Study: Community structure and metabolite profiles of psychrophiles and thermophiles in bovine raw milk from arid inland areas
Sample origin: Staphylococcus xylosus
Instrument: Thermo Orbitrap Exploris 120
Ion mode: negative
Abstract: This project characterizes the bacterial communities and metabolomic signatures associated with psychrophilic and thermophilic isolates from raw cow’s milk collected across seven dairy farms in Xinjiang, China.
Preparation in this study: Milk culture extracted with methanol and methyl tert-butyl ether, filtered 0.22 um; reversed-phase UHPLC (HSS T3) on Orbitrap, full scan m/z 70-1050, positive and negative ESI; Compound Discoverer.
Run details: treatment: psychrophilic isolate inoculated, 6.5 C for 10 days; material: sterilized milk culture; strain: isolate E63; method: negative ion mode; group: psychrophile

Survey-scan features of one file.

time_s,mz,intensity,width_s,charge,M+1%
77,117.9289,1.7e5,4,-,-
78,118.9272,5.0e4,87,-,-
78,235.9540,3.4e4,56,-,-
78,164.0357,1.7e4,6,-,-
78,130.0594,1.6e4,8,-,-
79,158.9789,9.2e4,20,-,-
80,197.9033,3.1e4,68,-,-
80,227.0931,1.5e4,4,-,-
80,310.9027,1.4e4,16,-,-
80,466.9740,1.4e4,23,-,-
81,286.9125,3.6e4,47,-,-
81,155.0102,2.8e4,56,-,-
81,238.8706,1.1e5,114,-,-
81,111.0203,6.0e4,4,-,-
81,316.8481,2.3e4,69,-,-
82,234.8726,1.0e5,114,-,-
82,200.9867,2.6e4,13,-,-
82,140.9864,1.7e4,56,-,-
82,383.0090,1.5e4,37,-,-
82,398.9865,2.2e4,40,-,-
82,101.0247,1.0e5,11,-,-
83,117.9289,1.7e5,4,-,-
83,192.0668,3.9e4,4,-,-
83,347.0112,1.2e5,51,-,-
83,368.8717,3.0e4,43,-,-
83,194.9247,1.4e4,28,-,-
84,209.9346,1.8e4,48,-,-
85,194.9174,3.6e4,96,-,-
86,210.9321,6.0e4,67,-,-
86,427.0890,3.4e4,3,1,25
86,292.8920,1.3e4,18,-,-
86,240.8713,1.6e5,117,-,-
86,209.0823,1.5e4,9,-,-
86,173.0559,1.9e4,19,-,-
87,242.8735,6.7e4,108,-,-
87,428.8386,2.0e4,37,1,32
87,117.9289,1.8e5,3,-,-
87,446.8495,1.3e4,7,-,-
87,237.8717,1.1e5,115,-,-
87,274.8813,7.8e4,94,-,-
87,340.7964,4.4e4,70,-,-
87,145.0298,2.1e4,3,-,-
88,339.7968,2.2e4,73,-,-
88,115.0404,2.1e4,65,-,-
88,189.0197,1.7e4,4,-,-
88,239.8719,6.8e4,115,-,-
88,342.7985,1.9e4,47,-,-
88,273.9722,1.8e4,20,-,-
88,348.0124,1.9e4,35,-,-
89,315.8491,2.4e4,53,-,-
89,336.8994,1.4e4,20,-,-
89,117.9290,1.7e5,1,-,-
89,196.9104,7.5e4,108,-,-
89,112.9859,9.5e4,4,-,-
89,236.8709,6.5e4,114,-,-
90,194.9157,4.4e4,57,-,-
90,318.8488,3.1e4,71,-,-
90,334.7983,2.5e4,70,-,-
90,397.7637,1.3e4,11,-,-
91,350.8610,1.2e5,69,-,-
91,112.9859,8.9e4,3,-,-
91,176.8952,3.4e4,86,-,-
91,288.9095,1.7e4,43,-,-
91,194.8908,1.4e4,2,-,-
92,290.8945,3.0e4,53,-,-
92,117.9289,1.6e5,3,-,-
94,111.0203,5.8e4,13,-,-
94,337.7972,2.8e4,65,-,-
94,276.9323,1.8e4,60,-,-
94,320.8509,1.5e4,28,-,-
94,217.8544,1.5e4,58,-,-
94,112.9859,8.3e4,4,-,-
95,208.9350,1.4e5,84,-,-
95,117.9289,1.6e5,4,-,-
95,194.8970,2.9e4,3,-,-
95,103.0404,1.4e4,12,-,-
95,193.9113,1.8e4,50,-,-
97,400.7634,2.1e4,40,-,-
97,194.9215,1.5e4,4,-,-
97,398.7631,1.5e4,52,-,-
98,101.0250,9.3e4,3,-,-
99,256.0944,2.0e4,52,-,-
99,336.7965,1.9e4,37,-,-
100,317.8491,1.6e4,29,-,-
100,314.8483,1.5e4,3,-,-
100,396.9141,1.7e4,45,-,-
101,117.9290,1.5e5,1,-,-
101,116.0720,3.4e4,51,-,-
101,338.7956,3.2e4,62,-,-
102,112.9553,1.8e4,29,-,-
102,117.9289,1.5e5,1,-,-
103,194.9235,1.4e4,31,-,-
103,294.8317,2.8e4,66,-,-
104,117.9289,1.5e5,4,-,-
105,223.0979,1.3e4,4,-,-
106,198.9545,3.1e4,53,-,-
106,312.0140,1.3e4,4,-,-
106,198.0330,1.7e5,5,1,11
106,111.0203,6.1e4,17,-,-
107,273.8917,1.3e5,174,-,-
107,173.0559,1.7e4,11,-,-
107,270.8893,5.0e4,73,-,-
107,274.8911,3.3e4,120,-,-
107,100.9339,3.2e4,48,-,-
108,255.8810,3.6e4,143,-,-
108,117.9290,1.5e5,3,-,-
108,312.8499,2.0e4,42,-,-
108,113.0247,2.7e4,27,-,-
109,275.8889,1.8e4,101,-,-
109,194.8944,3.2e4,2,-,-
110,117.9290,1.5e5,5,-,-
112,214.9496,1.7e4,49,-,-
112,111.0203,5.9e4,2,-,-
113,197.9102,1.6e4,51,-,-
115,111.0203,5.6e4,8,-,-
115,356.9245,2.6e4,88,-,-
115,173.0558,1.5e4,4,-,-
117,376.8578,1.3e4,54,1,33
118,315.0216,2.9e4,87,-,-
118,173.0558,1.4e4,3,-,-
120,112.9860,7.3e4,5,-,-
121,101.0247,1.0e5,3,-,-
121,102.9339,1.5e4,24,-,-
121,173.0559,1.4e4,9,-,-
122,111.0203,5.4e4,8,-,-
122,117.9290,1.4e5,3,-,-
125,112.9860,6.8e4,5,-,-
126,117.9290,1.4e5,7,-,-
126,194.8970,2.9e4,2,-,-
126,125.0247,2.1e4,61,-,-
126,101.0247,9.3e4,5,-,-
128,112.9864,5.2e4,2,-,-
130,173.0249,6.6e4,6,-,-
131,111.0203,5.3e4,5,-,-
131,117.9290,1.4e5,2,-,-
132,130.9840,2.9e4,54,1,13
134,117.9290,1.2e5,3,-,-
134,272.9597,2.2e4,48,-,-
136,158.9789,1.7e5,166,-,-
136,117.9290,1.2e5,2,-,-
138,101.0247,9.8e4,7,1,6
138,117.9290,1.2e5,7,-,-
139,160.9765,3.0e4,137,-,-
139,111.0203,5.4e4,7,-,-
140,159.9793,2.4e4,75,-,-
141,288.9371,9.3e4,150,-,-
143,101.0248,8.9e4,2,-,-
143,102.9338,1.4e4,4,-,-
144,194.9173,2.5e4,45,-,-
144,117.9289,1.2e5,2,-,-
144,402.9171,2.0e4,51,-,-
145,195.9132,1.6e4,21,-,-
146,444.9797,2.0e4,114,-,-
148,114.9344,5.8e4,4,-,-
149,112.9859,6.5e4,5,-,-
149,111.0203,4.6e4,2,-,-
151,173.0559,1.3e4,23,-,-
151,111.0203,5.4e4,2,-,-
152,289.9385,1.6e4,49,-,-
153,117.9290,1.2e5,12,-,-
153,194.8944,2.3e4,15,-,-
157,111.0203,5.7e4,12,-,-
157,130.0876,5.4e4,10,-,-
157,315.8946,1.7e4,90,-,-
159,101.0247,9.2e4,13,-,-
159,112.9859,6.3e4,11,-,-
159,117.9290,1.1e5,3,-,-
159,189.0197,2.3e4,8,-,-
165,122.0250,4.4e4,12,-,-
168,351.8697,2.1e4,60,-,-
169,194.8944,2.0e4,10,-,-
171,304.9147,1.1e5,104,-,-
171,117.9289,1.0e5,3,-,-
171,101.0247,9.4e4,36,-,-
172,143.9160,1.4e5,93,-,-
172,111.0203,5.0e4,5,-,-
172,112.9859,6.3e4,3,-,-
174,111.0203,5.2e4,8,-,-
174,117.9289,1.0e5,2,-,-
175,390.8751,1.4e4,72,-,-
176,117.9290,9.7e4,3,-,-
178,112.9859,6.3e4,4,-,-
179,102.9338,2.1e4,23,-,-
179,112.9864,5.1e4,3,-,-
179,372.9022,2.2e4,109,-,-
181,111.0203,4.8e4,3,-,-
181,117.9290,9.4e4,5,-,-
182,436.8679,1.8e4,66,1,35
182,418.8951,3.5e4,100,-,-
184,178.9493,1.6e4,77,-,-
184,111.0203,5.1e4,2,-,-
185,111.0203,4.5e4,1,-,-
187,111.0203,5.4e4,6,-,-
187,117.9290,9.6e4,9,-,-
188,177.0560,4.5e4,7,-,-
189,146.9615,6.5e4,152,-,-
189,452.8456,2.0e4,67,-,-
190,195.9139,1.7e4,43,-,-
190,276.9198,1.6e4,75,-,-
190,322.8875,4.1e4,109,-,-
192,434.8727,2.8e4,73,-,-
192,175.9599,2.6e4,100,-,-
193,290.9344,1.6e4,116,-,-
193,117.9290,8.5e4,3,-,-
193,111.0203,5.3e4,15,-,-
195,182.0463,1.1e5,39,-,-
195,112.9859,4.9e4,1,-,-
197,117.9290,8.4e4,2,-,-
199,117.9290,9.0e4,2,-,-
199,223.0252,1.6e4,5,-,-
201,265.0361,5.7e4,4,1,12
201,117.9290,9.1e4,2,-,-
201,213.9643,8.1e4,5,1,8
201,221.0461,6.7e4,3,1,14
201,101.0252,7.1e4,4,-,-
204,117.9290,9.9e4,6,-,-
204,193.0511,2.1e4,5,-,-
205,130.0877,5.5e4,49,-,-
206,501.1626,1.6e4,4,1,25
206,306.9101,1.4e4,55,-,-
208,194.8944,1.5e4,6,-,-
209,195.9138,1.7e4,30,-,-
209,111.0203,5.2e4,4,-,-
210,439.0347,3.8e4,3,1,37
210,115.0404,1.6e4,32,-,-
210,402.1050,1.6e5,3,1,19
210,457.0454,1.6e5,3,1,24
210,375.0860,1.0e5,3,1,17
210,513.1625,5.9e4,3,1,29
210,159.0452,3.5e4,3,1,18
210,469.0674,3.0e4,3,1,21
213,111.0203,4.9e4,2,-,-
213,447.0578,2.0e4,3,-,-
214,111.0203,4.6e4,2,-,-
216,111.0203,5.0e4,11,1,7
216,386.1101,3.5e4,3,-,-
216,460.9572,2.2e4,94,-,-
216,324.8828,1.9e4,78,-,-
217,359.0910,8.6e4,3,1,20
217,192.9293,3.2e4,141,-,-
217,423.0398,2.1e4,3,-,-
217,497.1678,1.7e4,3,-,-
217,128.0356,4.0e4,22,-,-
217,194.9165,2.3e4,46,-,-
217,385.0938,1.9e4,2,-,-
217,112.9865,5.3e4,2,-,-
217,501.1628,4.9e4,2,1,33
217,218.0099,1.6e4,3,-,-
218,455.1568,5.7e4,3,1,25
218,100.9339,3.2e4,31,-,-
218,491.1341,1.6e4,2,-,-
218,189.0197,1.8e4,3,-,-
219,148.9192,1.7e4,45,-,-
219,207.0126,2.0e4,2,-,-
219,244.9980,1.3e4,20,-,-
220,117.9290,1.1e5,13,-,-
220,265.1452,1.9e4,3,-,-
221,515.1785,8.5e4,3,1,23
221,571.2054,2.1e4,5,-,-
221,117.9290,1.1e5,2,-,-
221,112.9865,4.2e4,2,-,-
221,431.1933,3.1e4,3,1,34
221,230.9974,1.7e4,3,-,-
221,259.0254,1.3e4,4,-,-
222,175.0404,3.7e4,3,-,-
222,146.9238,3.7e4,146,-,-
223,191.0354,1.3e5,3,1,14
223,421.1375,1.8e4,10,-,-
224,194.8945,1.8e4,11,-,-
224,117.9290,1.2e5,3,-,-
224,194.9176,2.3e4,37,-,-
226,114.9344,5.5e4,77,-,-
226,207.0125,4.5e4,2,-,-
226,305.0167,2.1e4,2,-,-
227,194.9173,2.0e4,9,-,-
227,601.1069,1.4e4,9,-,-
227,213.0158,1.3e5,2,1,7
228,471.1518,2.2e4,3,1,40
228,517.1577,2.0e4,3,1,34
228,228.1247,1.3e4,3,-,-
228,100.9339,4.8e4,12,-,-
228,213.0261,3.5e4,29,-,-
229,121.0298,1.0e5,2,-,-
229,461.1676,1.5e4,2,-,-
230,121.0298,1.7e5,2,1,8
231,361.1513,2.1e4,3,-,-
231,531.1737,1.7e4,3,-,-
231,537.1995,2.3e4,2,-,-
231,439.0526,4.7e4,3,1,20
231,102.9339,2.5e4,47,-,-
231,319.1340,2.0e4,7,-,-
231,375.0860,1.8e4,2,-,-
231,378.8915,1.6e4,4,-,-
232,385.1149,8.0e4,3,1,19
232,339.1090,1.7e4,3,-,-
232,242.9891,1.5e4,4,-,-
232,175.0404,4.3e4,3,-,-
232,183.0051,3.7e4,14,-,-
232,194.8945,2.1e4,11,-,-
232,363.1051,2.0e4,2,-,-
232,208.0548,1.5e4,4,-,-
232,259.9787,3.8e4,3,1,14
232,159.0455,3.5e4,3,-,-
232,345.1019,2.4e4,2,-,-
232,103.0404,1.9e4,6,-,-
232,429.0626,1.8e4,2,-,-
233,182.0100,5.1e4,17,1,11
233,114.9863,2.4e4,2,-,-
233,355.1107,2.1e4,6,-,-
233,143.9160,1.7e5,153,-,-
233,123.9024,4.8e4,9,-,-
234,450.9956,4.2e4,5,1,25
234,166.0514,2.1e4,4,-,-
234,117.9290,1.4e5,12,-,-
234,211.0988,2.4e4,15,-,-
235,341.0738,8.4e4,2,1,18
235,111.0203,5.5e4,11,-,-
235,275.0544,1.9e4,8,-,-
235,169.0875,1.5e4,11,-,-
235,173.0559,1.3e4,18,-,-
236,221.0824,3.9e4,5,-,-
236,569.2668,2.0e4,2,1,38
236,367.1042,2.5e4,2,-,-
236,311.1984,3.4e4,3,1,20
236,194.9247,1.7e4,108,-,-
236,339.0550,1.6e4,2,-,-
237,228.1611,3.1e4,2,-,-
237,339.1091,2.8e4,3,-,-
237,237.0774,2.7e4,3,-,-
237,223.0980,1.6e4,6,-,-
237,394.8685,1.9e4,30,-,-
237,243.1608,3.9e4,5,1,20
238,343.0861,1.9e4,2,-,-
238,149.0248,4.1e4,3,-,-
238,470.1363,1.8e4,5,-,-
238,485.1832,1.5e4,2,-,-
238,101.0247,9.2e4,4,1,7
238,455.1503,7.9e4,3,1,30
238,418.2203,2.3e4,3,1,20
238,194.8944,2.0e4,2,-,-
238,376.8579,1.7e4,23,-,-
238,309.1021,1.4e4,2,-,-
239,431.2295,1.7e4,3,-,-
239,173.0558,1.5e4,3,-,-
239,469.1725,3.4e4,3,1,37
239,459.1438,1.7e4,2,-,-
240,357.2403,1.6e5,3,1,20
240,457.1662,2.6e4,2,1,43
240,541.1032,2.2e4,2,-,-
240,345.1019,1.6e4,2,-,-
240,123.9024,6.3e4,5,-,-
240,194.9109,4.7e4,2,-,-
240,173.0497,2.1e4,2,-,-
240,315.1821,2.0e4,3,-,-
241,194.9156,2.6e4,31,-,-
241,101.0247,7.6e4,1,-,-
241,459.0732,3.0e4,3,1,29
241,389.0523,5.2e4,3,1,19
241,484.1468,2.9e4,3,-,-
241,539.0881,2.8e4,3,1,39
242,467.1570,4.6e4,3,1,37
242,539.2151,4.0e4,3,1,33
242,493.2097,2.1e4,2,1,36
242,345.0622,1.8e4,2,-,-
242,421.1516,1.6e4,3,-,-
242,241.0878,1.5e4,2,-,-
242,457.1283,3.3e4,3,-,-
242,383.0306,2.5e4,2,-,-
242,491.1932,2.5e4,2,-,-
242,101.0248,9.5e4,2,-,-
242,537.1993,6.7e4,3,1,26
243,439.0528,1.3e5,2,1,20
243,151.0405,2.9e4,6,-,-
243,375.0519,2.4e4,2,-,-
243,363.1458,1.7e4,2,-,-
243,549.1054,1.4e4,3,-,-
243,259.9555,2.2e4,2,-,-
243,330.9992,4.5e4,174,-,-
244,298.0729,5.9e4,2,1,16
244,227.1295,3.3e4,7,-,-
244,135.9713,2.6e4,19,-,-
244,341.0740,2.6e4,3,-,-
244,413.0678,2.0e4,3,-,-
245,175.0404,1.1e5,3,1,10
245,229.0279,2.9e4,2,-,-
245,782.2799,1.5e4,3,-,-
245,325.1304,1.3e4,2,-,-
245,101.0248,9.0e4,3,-,-
245,275.9738,3.1e4,3,-,-
245,336.9891,2.7e4,2,-,-
245,197.0208,2.4e4,10,-,-
245,567.3555,2.2e4,3,1,38
245,191.0355,1.7e4,6,-,-
245,275.0205,1.5e4,3,-,-
245,292.9766,1.4e4,3,-,-
245,709.3465,1.7e5,3,1,33
245,699.3180,3.3e4,3,1,31
245,726.3369,1.9e4,2,-,-
246,781.2766,2.9e4,3,-,-
246,239.1296,2.0e4,3,-,-
